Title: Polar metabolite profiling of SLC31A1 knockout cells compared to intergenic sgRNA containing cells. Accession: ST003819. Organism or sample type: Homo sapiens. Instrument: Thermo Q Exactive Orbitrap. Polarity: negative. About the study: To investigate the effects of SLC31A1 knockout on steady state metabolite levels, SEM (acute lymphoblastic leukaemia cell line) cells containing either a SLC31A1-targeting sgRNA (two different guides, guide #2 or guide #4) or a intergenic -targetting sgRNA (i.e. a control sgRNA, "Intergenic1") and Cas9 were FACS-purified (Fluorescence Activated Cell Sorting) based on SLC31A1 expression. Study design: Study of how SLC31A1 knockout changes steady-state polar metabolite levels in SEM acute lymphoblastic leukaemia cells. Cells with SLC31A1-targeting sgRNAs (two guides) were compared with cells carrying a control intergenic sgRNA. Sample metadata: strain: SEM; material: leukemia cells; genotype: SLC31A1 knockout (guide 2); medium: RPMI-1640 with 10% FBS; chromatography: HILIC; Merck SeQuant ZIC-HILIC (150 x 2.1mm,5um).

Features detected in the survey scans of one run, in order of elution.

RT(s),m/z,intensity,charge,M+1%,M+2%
954,96.977,3.1e5,-,-,-
956,196.979,1.2e5,-,-,-
961,208.935,2.2e5,-,-,-
962,96.977,3.1e5,-,-,-
962,370.869,2.7e5,-,-,-
962,221.970,1.7e5,-,-,-
964,138.002,2.4e5,-,-,-
964,311.902,1.1e5,-,-,-
965,444.948,1.0e6,1,18,15
966,245.954,3.9e5,1,9,12
967,96.977,3.2e5,-,-,-
968,135.030,4.2e5,-,-,-
970,128.035,3.9e5,-,-,-
970,467.141,2.0e5,-,-,-
970,308.953,1.0e5,-,-,-
971,293.891,1.6e5,-,-,-
972,141.002,2.1e5,-,-,-
972,411.090,1.8e5,-,-,-
974,237.124,6.4e5,-,-,-
974,283.961,3.2e5,-,-,-
976,135.030,4.5e5,-,-,-
976,286.912,1.4e5,-,-,-
977,351.003,3.4e5,1,14,31
978,294.888,1.2e5,-,-,-
978,210.932,9.4e4,-,-,-
979,214.983,1.9e5,-,-,-
982,294.179,1.5e5,-,-,-
984,328.925,4.5e5,-,-,-
986,139.007,1.1e5,-,-,-
988,94.993,3.2e5,-,-,-
989,233.924,2.9e5,-,-,-
990,238.128,9.3e4,-,-,-
992,96.977,3.1e5,-,-,-
996,234.922,1.9e5,-,-,-
997,236.105,1.5e5,-,-,-
1007,96.977,3.4e5,-,-,-
1011,94.993,4.0e5,-,-,-
1012,170.997,3.1e5,-,-,-
1013,96.977,3.3e5,-,-,-
1014,392.864,1.3e5,-,-,-
1015,116.928,7.5e5,-,-,-
1015,231.974,2.6e5,-,-,-
1017,293.176,7.3e5,-,-,-
1017,235.954,1.1e5,-,-,-
1019,135.030,4.1e5,-,-,-
1020,96.977,3.3e5,-,-,-
1021,261.966,1.1e5,-,-,-
1021,268.010,1.0e5,1,25,-
1025,313.931,2.3e5,-,-,-
1034,76.970,9.2e5,-,-,-
1034,94.993,4.3e5,-,-,-
1036,250.948,2.4e5,-,-,-
1038,135.030,3.5e5,-,-,-
1038,96.977,3.4e5,-,-,-
1041,154.960,1.6e5,-,-,-
1042,254.919,1.6e5,-,-,-
1046,314.886,2.1e5,-,-,-
1052,222.915,1.1e5,-,-,-
1053,94.993,4.5e5,-,-,-
1054,414.845,1.1e5,-,-,-
1055,172.970,1.5e5,-,-,-
1059,94.993,4.5e5,-,-,-
1059,122.968,1.7e5,-,-,-
1060,354.879,1.2e5,-,-,-
1064,204.913,1.0e5,-,-,-
1065,244.906,1.2e5,-,-,-
1065,376.861,1.0e5,-,-,-
1071,384.876,1.1e5,-,-,-
1073,80.012,9.0e5,-,-,-
1073,138.020,4.4e5,-,-,-
1077,767.418,3.8e5,-,-,-
1079,860.386,1.0e5,-,-,-
1079,873.717,9.8e4,-,-,-
1079,768.086,9.5e4,-,-,-
1080,144.975,9.2e5,-,-,-
1080,82.975,4.6e5,-,-,-
1080,162.952,4.1e5,-,-,-
1080,332.901,1.1e5,-,-,-
1080,102.990,1.0e5,-,-,-
1082,897.708,4.6e5,-,-,-
1082,860.053,3.0e5,-,-,-
1082,683.443,2.3e5,-,-,-
1082,813.737,1.1e5,-,-,-
1082,122.932,1.0e5,-,-,-
1083,188.930,2.3e5,-,-,-
1083,895.373,2.1e5,-,-,-
1083,200.957,1.9e5,-,-,-
1083,228.842,1.8e5,-,-,-
1083,188.948,1.8e5,-,-,-
1083,162.949,1.8e5,-,-,-
1083,101.989,1.0e5,-,-,-
1084,96.988,1.5e6,-,-,-
1084,91.639,2.0e5,-,-,-
1084,792.747,1.4e5,-,-,-
1084,123.004,1.3e5,-,-,-
1084,367.895,1.0e5,-,-,-
1084,295.040,1.0e5,-,-,-
1085,204.971,1.2e6,-,-,-
1085,771.748,1.2e6,-,-,-
1085,277.925,9.9e5,-,-,-
1085,507.835,6.8e5,-,-,-
1085,416.899,6.5e5,-,-,-
1085,228.943,4.4e5,-,-,-
1085,124.001,3.6e5,-,-,-
1085,633.296,3.5e5,-,-,-
1085,666.282,3.5e5,2,56,-
1085,686.280,3.0e5,-,-,-
1085,400.895,2.9e5,-,-,-
1085,296.919,2.7e5,-,-,-
1085,772.249,2.6e5,-,-,-
1085,739.261,2.6e5,-,-,-
1085,120.972,2.5e5,-,-,-
1085,696.775,2.4e5,-,-,-
1085,309.951,2.4e5,-,-,-
1085,266.929,2.3e5,-,-,-
1085,420.864,2.2e5,-,-,-
1085,449.861,2.1e5,-,-,-
1085,211.953,2.1e5,-,-,-
1085,163.994,1.6e5,-,-,-
1085,866.721,1.4e5,-,-,-
1085,825.063,1.4e5,-,-,-
1085,749.765,1.3e5,-,-,-
1085,246.930,1.3e5,-,-,-
1085,878.214,1.2e5,2,77,-
1085,240.950,1.1e5,-,-,-
1085,588.836,1.1e5,-,-,-
1085,227.966,1.1e5,-,-,-
1085,767.753,1.1e5,-,-,-
1086,738.759,1.3e6,-,-,-
1086,579.811,1.0e6,-,-,-
1086,82.975,7.1e5,-,-,-
1086,376.907,6.5e5,-,-,-
1086,758.758,5.6e5,-,-,-
1086,754.087,5.1e5,-,-,-
1086,908.711,4.8e5,-,-,-
1086,295.405,4.0e5,-,-,-
1086,190.955,3.8e5,-,-,-
1086,237.932,3.6e5,-,-,-
1086,719.265,3.3e5,-,-,-
1086,480.852,2.8e5,-,-,-
1086,983.677,2.7e5,-,-,-
1086,389.877,2.5e5,-,-,-
1086,203.987,2.5e5,-,-,-
1086,372.894,2.5e5,-,-,-
1086,707.773,1.9e5,-,-,-
1086,825.231,1.9e5,-,-,-
1086,383.889,1.7e5,-,-,-
1086,225.968,1.4e5,-,-,-
1086,522.863,1.3e5,-,-,-
1086,400.656,1.3e5,-,-,-
1086,208.954,1.1e5,-,-,-
1086,73.978,9.6e4,-,-,-
1086,103.413,9.4e4,-,-,-
1086,100.219,9.4e4,-,-,-
1087,453.850,1.1e6,-,-,-
1087,401.370,1.0e6,1,7,-
1087,791.743,8.7e5,-,-,-
1087,484.850,8.7e5,-,-,-
1087,270.942,8.7e5,-,-,-
1087,310.935,6.9e5,-,-,-
1087,171.960,6.7e5,-,-,-
1087,343.897,4.8e5,-,-,-
1087,482.871,4.1e5,-,-,-
1087,789.408,3.7e5,-,-,-
1087,185.976,3.1e5,-,-,-
1087,134.973,2.7e5,-,-,-
1087,950.693,2.7e5,-,-,-
1087,580.313,2.4e5,2,74,-
1087,156.955,1.8e5,-,-,-
1087,754.421,1.7e5,-,-,-
1087,79.865,1.6e5,-,-,-
1087,244.963,1.4e5,-,-,-
1087,82.973,1.4e5,-,-,-
1087,683.777,1.3e5,-,-,-
1087,789.743,1.1e5,-,-,-
1087,242.945,1.1e5,-,-,-
1087,401.084,9.4e4,-,-,-
1089,348.388,1.0e6,2,65,-
1089,652.791,9.9e5,1,10,25
1089,164.964,9.7e5,-,-,-
1089,368.384,9.4e5,2,64,-
1089,877.713,5.3e5,1,18,-
1089,269.958,3.6e5,-,-,-
1089,864.723,3.1e5,-,-,-
1089,294.886,2.6e5,-,-,-
1089,315.402,1.8e5,-,-,-
1089,99.006,1.2e5,-,-,-
1089,150.962,1.1e5,-,-,-
1089,873.718,1.0e5,-,-,-
1089,401.079,9.4e4,-,-,-
1090,272.921,1.5e6,1,7,-
1090,685.778,1.5e6,1,14,-
1090,163.963,1.0e6,-,-,-
1090,732.094,4.3e5,-,-,-
1090,246.942,4.0e5,-,-,-
1090,873.384,3.4e5,-,-,-
1090,613.301,3.0e5,-,-,-
1090,560.317,2.8e5,2,65,-
1090,378.886,2.5e5,-,-,-
1090,970.688,2.3e5,-,-,-
1090,739.762,2.3e5,-,-,-
1090,454.352,2.2e5,-,-,-
1090,356.904,2.0e5,-,-,-
1090,845.230,2.0e5,-,-,-
1090,438.865,1.6e5,-,-,-
1090,207.953,1.5e5,-,-,-
1090,294.770,1.0e5,-,-,-
1091,230.936,1.0e6,-,-,-
1091,844.728,6.9e5,-,-,-
1091,526.827,6.1e5,-,-,-
1091,802.742,4.7e5,-,-,-
1091,838.063,4.4e5,-,-,-
1091,162.954,4.3e5,-,-,-
1091,270.928,4.2e5,-,-,-
1091,508.835,3.9e5,-,-,-
1091,256.927,3.7e5,-,-,-
1091,163.015,3.0e5,-,-,-
1091,416.947,2.6e5,-,-,-
1091,229.025,2.4e5,-,-,-
1091,188.930,2.4e5,-,-,-
1091,334.917,2.4e5,-,-,-
1091,122.963,2.1e5,-,-,-
1091,633.797,2.1e5,-,-,-
1091,792.245,1.9e5,-,-,-
1091,760.758,1.9e5,-,-,-
1091,362.891,1.7e5,-,-,-
1091,260.952,1.7e5,-,-,-
1091,772.750,1.6e5,-,-,-
1091,489.853,1.6e5,-,-,-
1091,372.957,1.6e5,-,-,-
1091,838.397,1.5e5,3,93,-
1091,402.884,1.4e5,-,-,-
1091,146.987,1.3e5,-,-,-
1091,803.074,1.2e5,-,-,-
1091,412.886,1.1e5,-,-,-
1091,184.963,1.1e5,-,-,-
1092,228.943,3.9e5,-,-,-
1092,124.972,2.5e5,-,-,-
1092,122.964,1.6e5,-,-,-
1092,478.857,1.3e5,-,-,-
1092,898.210,1.3e5,-,-,-
1092,333.899,1.0e5,-,-,-
1092,262.907,9.4e4,-,-,-
1093,91.022,3.3e5,-,-,-
1093,719.766,2.7e5,-,-,-
1093,164.978,2.6e5,-,-,-
1093,122.972,2.2e5,-,-,-
1093,188.932,1.7e5,-,-,-
1093,162.972,1.0e5,-,-,-
1094,438.929,2.0e5,-,-,-
1094,328.879,1.0e5,-,-,-
1094,719.432,9.4e4,-,-,-
1095,227.966,1.1e5,-,-,-
1097,306.922,1.7e5,-,-,-
1097,182.989,1.2e5,-,-,-
1099,180.958,1.0e5,-,-,-
1100,156.943,1.1e5,-,-,-
1100,808.063,1.0e5,-,-,-
1100,759.412,1.0e5,-,-,-
1100,134.985,9.6e4,-,-,-
1102,640.781,1.7e5,-,-,-
1102,779.735,1.5e5,1,22,-
1102,587.798,1.5e5,-,-,-
1102,852.715,1.2e5,-,-,-
1102,843.388,1.2e5,-,-,-
1102,799.730,1.2e5,1,66,-
1102,832.715,1.1e5,-,-,-
1104,522.805,3.1e5,-,-,-
1104,726.751,2.6e5,-,-,-
1104,746.747,2.2e5,-,-,-
1104,673.769,2.2e5,-,-,-
1104,693.765,2.0e5,1,22,-
1104,620.786,1.8e5,-,-,-
1104,946.671,1.4e5,-,-,-
1105,95.986,5.0e5,-,-,-
1105,408.855,3.8e5,-,-,-
1105,628.773,2.8e5,-,-,-
1105,840.705,2.7e5,-,-,-
1105,734.737,2.7e5,-,-,-
1105,355.873,2.7e5,-,-,-
1105,375.869,2.4e5,-,-,-
1105,681.756,1.4e5,-,-,-
1105,567.802,1.4e5,-,-,-
1105,754.737,1.1e5,-,-,-
1106,416.842,1.0e6,1,6,7
1106,350.870,1.0e6,1,5,7
1106,456.834,4.5e5,-,-,-
1106,648.768,1.7e5,-,-,-
1106,562.800,1.6e5,-,-,-
1106,701.752,1.5e5,-,-,-
1106,742.723,1.1e5,-,-,-
1106,595.785,1.0e5,-,-,-
1106,288.895,9.7e4,-,-,-
1107,310.877,1.5e6,1,3,7
1107,750.714,1.9e5,-,-,-
1107,363.860,1.5e5,-,-,-
1107,856.679,1.5e5,-,-,-
1107,284.898,1.4e5,-,-,-
1107,689.743,1.1e5,-,-,-
1107,962.644,1.0e5,-,-,-
1108,472.808,2.8e5,-,-,-
1108,644.746,2.0e5,-,-,-
1108,538.779,2.0e5,-,-,-
1108,424.829,1.6e5,-,-,-
1108,578.773,1.2e5,-,-,-
1108,116.928,1.2e5,-,-,-
1108,766.688,1.1e5,-,-,-
1110,432.816,5.7e5,-,-,-
1110,366.844,5.2e5,-,-,-
1110,138.020,3.4e5,-,-,-
1110,660.720,1.3e5,1,27,-
1111,326.852,8.0e5,1,4,14
1111,488.782,2.1e5,-,-,-
1111,554.755,1.4e5,-,-,-
1111,676.696,9.3e4,-,-,-
1112,448.790,4.3e5,1,8,18
1112,200.942,2.5e5,-,-,-
1113,182.931,1.0e6,1,3,7
1113,156.952,2.7e5,-,-,-
1113,504.756,1.7e5,-,-,-
1113,570.729,1.4e5,-,-,-
1113,161.957,1.2e5,-,-,-
1114,260.880,1.3e6,1,3,14
1114,382.818,4.1e5,-,-,-
1114,464.763,3.3e5,1,9,-
1114,384.816,1.1e5,-,-,-
1116,342.826,6.5e5,1,4,23
1116,520.729,1.4e5,-,-,-
1116,586.702,1.4e5,-,-,-
1117,139.976,1.5e6,-,-,-
1117,276.854,9.2e5,1,3,22
1117,198.905,7.0e5,1,3,17
1117,398.792,3.6e5,-,-,-
1117,194.908,3.2e5,-,-,-
1117,162.948,1.4e5,-,-,-
1117,119.002,1.3e5,-,-,-
1117,141.974,1.2e5,-,-,-
1117,320.844,1.2e5,-,-,-
1118,358.799,4.9e5,1,6,29
1118,602.676,1.1e5,-,-,-
1118,74.968,1.0e5,-,-,-
1118,294.826,9.8e4,-,-,-
1118,216.916,9.4e4,-,-,-
1119,72.970,1.3e6,-,-,-
1119,154.915,5.7e5,-,-,-
1119,292.827,3.2e5,-,-,-
1119,480.737,2.9e5,1,7,37
1119,414.766,2.2e5,-,-,-
1119,400.790,1.1e5,-,-,-
1119,336.817,1.0e5,-,-,-
1120,536.703,9.3e4,-,-,-
1122,156.908,2.7e5,1,21,31
1122,97.984,1.5e5,-,-,-
1122,374.773,1.5e5,-,-,-
1123,496.711,1.3e5,-,-,-
1123,160.910,9.9e4,-,-,-
1124,94.993,4.9e5,-,-,-
1130,94.993,5.3e5,-,-,-
1134,91.022,2.2e5,-,-,-
1138,432.816,2.4e5,-,-,-
1138,416.842,1.6e5,-,-,-
1138,472.808,9.4e4,-,-,-
1140,310.878,3.4e5,-,-,-
1142,80.965,2.2e5,-,-,-
1145,350.870,2.1e5,-,-,-
1149,94.993,5.5e5,-,-,-
1149,96.977,2.0e5,-,-,-
1154,80.965,2.2e5,-,-,-
1157,334.896,1.1e5,-,-,-
1170,94.993,5.9e5,-,-,-
1172,80.965,2.2e5,-,-,-
1173,96.977,2.0e5,-,-,-
1181,96.977,1.9e5,-,-,-
1182,80.965,2.0e5,-,-,-
1188,96.977,2.2e5,-,-,-
1189,76.970,5.4e5,-,-,-
